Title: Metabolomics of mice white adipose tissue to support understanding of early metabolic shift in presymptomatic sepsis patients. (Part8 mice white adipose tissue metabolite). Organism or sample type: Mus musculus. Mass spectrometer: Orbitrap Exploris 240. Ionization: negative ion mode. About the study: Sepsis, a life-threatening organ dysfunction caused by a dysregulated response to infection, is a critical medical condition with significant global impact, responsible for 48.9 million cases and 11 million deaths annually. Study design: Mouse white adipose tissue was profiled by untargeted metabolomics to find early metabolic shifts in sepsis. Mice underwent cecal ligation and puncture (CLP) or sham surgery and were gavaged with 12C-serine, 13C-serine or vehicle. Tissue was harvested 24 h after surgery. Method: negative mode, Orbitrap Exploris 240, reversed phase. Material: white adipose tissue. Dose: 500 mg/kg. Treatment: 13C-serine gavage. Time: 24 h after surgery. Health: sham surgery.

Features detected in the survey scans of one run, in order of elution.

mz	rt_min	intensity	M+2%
620.764	7.81	1.2e5	-
223.901	7.81	7.9e4	-
100.953	7.81	3.3e4	-
294.869	7.82	5.1e4	-
257.920	7.82	4.8e4	-
541.824	7.82	4.1e4	-
325.907	7.82	3.6e4	-
822.727	7.82	3.2e4	-
371.958	7.83	1.9e5	-
363.924	7.83	1.7e5	-
427.989	7.83	1.6e5	-
370.003	7.83	1.5e5	-
355.028	7.83	1.5e5	-
447.980	7.83	1.1e5	-
377.947	7.83	1.0e5	-
400.972	7.83	1.0e5	-
622.761	7.83	7.5e4	-
173.118	7.83	5.8e4	-
544.819	7.83	5.7e4	-
330.899	7.83	4.7e4	-
616.768	7.83	3.9e4	-
212.921	7.83	3.8e4	-
690.694	7.83	3.8e4	-
223.028	7.83	3.6e4	-
608.809	7.84	1.2e5	-
439.888	7.84	6.3e4	-
324.908	7.84	4.5e4	-
248.922	7.84	3.9e4	-
539.825	7.84	3.6e4	-
237.873	7.84	3.1e4	-
237.931	7.84	3.1e4	-
601.762	7.85	7.5e4	-
219.950	7.85	7.5e4	-
678.797	7.85	4.3e4	-
538.826	7.85	3.7e4	-
229.144	7.86	1.5e5	-
129.976	7.86	1.1e5	-
408.843	7.86	3.3e4	-
141.868	7.86	3.3e4	-
355.158	7.86	3.2e4	-
305.870	7.86	3.2e4	-
179.903	7.87	3.4e4	-
266.896	7.87	3.1e4	-
204.897	7.88	4.4e4	-
188.888	7.88	3.5e4	-
686.753	7.89	1.1e5	-
175.942	7.89	4.6e4	-
672.779	7.89	3.6e4	-
130.984	7.89	3.3e4	-
474.781	7.90	4.3e4	-
608.735	7.90	3.8e4	-
146.884	7.90	3.1e4	-
420.251	7.91	1.1e5	-
396.891	7.91	8.6e4	-
102.933	7.91	6.9e4	-
318.872	7.91	4.0e4	-
172.909	7.91	3.8e4	-
384.861	7.93	7.5e4	-
624.707	7.93	4.8e4	-
766.695	7.93	4.1e4	-
283.856	7.93	3.7e4	-
143.935	7.94	1.6e5	-
192.929	7.94	1.4e5	-
183.856	7.94	7.1e4	-
358.841	7.94	5.4e4	-
201.867	7.94	4.9e4	-
297.925	7.94	4.7e4	-
341.179	7.94	4.0e4	-
414.851	7.94	3.5e4	-
174.951	7.94	3.5e4	-
385.164	7.94	3.3e4	-
493.820	7.94	3.2e4	-
147.935	7.94	3.1e4	-
507.876	7.94	3.1e4	-
822.727	7.94	3.1e4	-
223.901	7.95	1.0e5	-
533.774	7.95	9.6e4	-
476.831	7.95	7.4e4	-
656.715	7.95	7.2e4	-
312.172	7.95	4.0e4	-
488.779	7.95	3.9e4	-
390.871	7.95	3.6e4	-
304.908	7.96	1.1e5	-
690.750	7.96	4.3e4	-
452.923	7.96	4.3e4	-
263.866	7.96	3.7e4	-
126.905	7.96	3.2e4	-
203.074	7.96	3.2e4	-
406.862	7.96	3.2e4	-
474.193	7.96	3.2e4	-
239.067	7.97	1.2e5	-
418.041	7.97	8.8e4	-
556.720	7.97	4.5e4	-
309.172	7.97	3.5e4	-
573.790	7.97	3.4e4	-
407.169	7.97	3.2e4	-
768.691	7.97	3.1e4	-
380.922	7.97	3.1e4	-
303.913	7.98	1.5e5	-
102.934	7.98	6.9e4	-
180.067	7.98	6.5e4	-
403.849	7.98	3.2e4	-
325.907	7.99	4.5e4	-
175.962	7.99	4.2e4	-
394.817	7.99	3.6e4	-
302.874	7.99	3.4e4	-
320.834	7.99	3.3e4	-
778.712	7.99	3.2e4	-
219.951	8.00	8.2e4	-
435.206	8.00	7.6e4	-
497.849	8.00	4.7e4	-
102.957	8.00	3.6e4	-
748.724	8.01	3.4e4	-
126.874	8.01	3.3e4	-
195.139	8.02	1.1e5	-
325.833	8.02	6.4e4	-
478.777	8.02	6.2e4	-
269.131	8.02	6.2e4	-
530.867	8.02	5.5e4	-
430.166	8.02	4.9e4	-
204.897	8.02	3.8e4	-
265.148	8.02	3.8e4	-
793.690	8.02	3.6e4	-
473.996	8.04	1.9e5	17
340.854	8.04	1.1e5	-
676.797	8.04	9.4e4	-
688.753	8.04	7.7e4	-
463.967	8.04	6.9e4	-
260.917	8.04	4.8e4	-
437.221	8.04	4.3e4	-
189.932	8.05	9.8e4	-
194.082	8.05	9.0e4	-
191.932	8.05	4.9e4	-
451.808	8.05	3.4e4	-
687.755	8.05	3.3e4	-
598.779	8.05	3.3e4	-
496.790	8.05	3.2e4	-
610.810	8.06	5.3e4	-
227.902	8.06	3.7e4	-
576.861	8.06	3.6e4	-
480.811	8.06	3.4e4	-
371.901	8.07	9.1e4	-
127.942	8.07	3.3e4	-
492.195	8.07	3.2e4	-
214.880	8.07	3.2e4	-
622.707	8.08	8.2e4	-
160.976	8.08	4.7e4	-
147.942	8.08	3.6e4	-
182.902	8.08	3.3e4	-
744.784	8.08	3.2e4	-
333.865	8.08	3.1e4	-
316.875	8.09	9.3e4	-
328.904	8.09	8.6e4	-
487.994	8.09	6.3e4	-
435.206	8.10	5.6e4	-
517.780	8.10	4.0e4	-
344.038	8.11	1.7e5	-
334.010	8.11	1.6e5	-
382.012	8.11	1.5e5	-
362.049	8.11	1.5e5	-
369.986	8.11	1.1e5	-
346.054	8.12	1.7e5	-
336.026	8.12	1.3e5	-
227.165	8.12	1.2e5	-
394.085	8.12	7.0e4	-
404.114	8.12	5.9e4	-
338.023	8.12	4.9e4	-
359.031	8.12	4.2e4	-
398.887	8.12	3.3e4	-
337.861	8.13	1.1e5	-
216.864	8.13	7.4e4	-
402.867	8.13	4.5e4	-
573.789	8.13	4.1e4	-
347.841	8.13	3.6e4	-
815.678	8.13	3.3e4	-
312.172	8.13	3.2e4	-
667.704	8.13	3.1e4	-
457.311	8.14	1.3e5	-
102.934	8.14	9.1e4	-
195.874	8.14	9.0e4	-
579.809	8.14	3.3e4	-
470.838	8.16	8.5e4	-
271.929	8.16	8.3e4	-
554.719	8.16	8.1e4	-
406.847	8.16	7.0e4	-
324.881	8.16	5.6e4	-
178.904	8.16	4.5e4	-
276.874	8.16	4.1e4	-
271.874	8.16	3.8e4	-
187.098	8.16	3.3e4	-
229.874	8.17	9.9e4	-
534.781	8.17	6.0e4	-
206.855	8.17	5.6e4	-
778.712	8.17	3.4e4	-
87.925	8.17	3.3e4	-
740.766	8.17	3.2e4	-
213.873	8.18	9.2e4	-
226.966	8.18	8.2e4	-
219.950	8.18	8.1e4	-
431.184	8.18	5.7e4	-
